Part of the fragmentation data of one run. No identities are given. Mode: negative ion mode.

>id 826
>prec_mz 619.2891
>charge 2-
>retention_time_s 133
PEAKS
51.562(25)  60.886(20)  60.889(40)  75.404(25)  78.818(18)
101.527(22)  107.062(22)  152.995(50)  162.182(18)  190.187(21)
215.156(64)  215.182(100)  283.709(21)  303.231(32)  518.333(20)
564.661(21)  616.126(20)

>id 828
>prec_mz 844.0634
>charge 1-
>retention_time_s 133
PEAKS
59.049(55)  59.682(47)  60.983(85)  60.986(100)  90.709(52)
134.493(53)

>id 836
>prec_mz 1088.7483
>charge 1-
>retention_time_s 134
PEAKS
114.992(32)  143.118(46)  146.885(32)  155.082(42)  197.130(100)
211.026(32)  335.977(39)  396.247(40)  697.532(40)  1088.744(50)

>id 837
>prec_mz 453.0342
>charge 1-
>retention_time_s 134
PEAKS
62.044(13)  99.857(12)  143.011(23)  205.024(12)  213.014(47)
217.148(26)  217.172(22)  227.201(29)  240.167(12)  374.432(12)
453.033(100)

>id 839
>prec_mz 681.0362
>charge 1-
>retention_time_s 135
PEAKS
52.023(27)  55.163(26)  60.814(46)  113.236(28)  119.207(29)
215.666(89)  215.693(100)  681.035(50)

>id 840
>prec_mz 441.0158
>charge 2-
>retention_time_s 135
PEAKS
60.811(9)  77.896(5)  115.073(5)  117.905(6)  125.171(5)
128.007(5)  138.689(5)  215.661(24)  215.687(11)  244.502(6)
441.016(100)

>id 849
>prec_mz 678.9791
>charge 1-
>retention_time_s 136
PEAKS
60.990(42)  81.969(18)  166.992(100)  314.985(25)  345.817(22)

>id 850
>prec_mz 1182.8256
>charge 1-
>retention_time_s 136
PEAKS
197.130(87)  255.066(91)  364.868(100)  1182.825(87)

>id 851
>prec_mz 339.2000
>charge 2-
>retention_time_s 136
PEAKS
52.696(2)  56.705(2)  62.875(2)  87.497(2)  135.889(2)
146.937(3)  152.357(2)  164.450(2)  183.011(8)  218.939(3)
218.960(3)  235.559(2)  254.860(2)  278.987(3)  290.984(5)
298.992(3)  306.520(2)  318.982(3)  339.200(100)  341.144(2)

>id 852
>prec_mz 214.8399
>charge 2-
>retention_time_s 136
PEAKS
54.682(18)  60.634(26)  62.813(18)  122.893(39)  125.872(26)
153.128(23)  166.992(72)  186.897(56)  192.501(20)  194.986(100)
195.005(28)  197.116(21)  218.935(43)  218.956(23)

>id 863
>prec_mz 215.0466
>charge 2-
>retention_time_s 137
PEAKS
56.972(16)  60.867(25)  60.870(28)  65.522(20)  69.137(19)
73.269(18)  116.995(31)  122.893(35)  125.872(30)  128.995(26)
166.991(56)  181.381(16)  186.897(34)  194.987(100)  195.005(28)
221.273(18)

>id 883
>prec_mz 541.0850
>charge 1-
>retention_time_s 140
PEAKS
75.879(16)  213.013(79)  227.123(15)  257.001(16)  364.228(16)
440.667(17)  497.094(100)

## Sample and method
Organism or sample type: Mus musculus
MS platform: Thermo Q Exactive HF-X Orbitrap
Sample: strain: C57BL/6J; genotype: wild type; extract: water/methanol/MTBE liquid-liquid partition; method: reversed phase C18 lipidomics, positive/negative switching; material: liver; experimental factor(s): p53 +/+
Dataset: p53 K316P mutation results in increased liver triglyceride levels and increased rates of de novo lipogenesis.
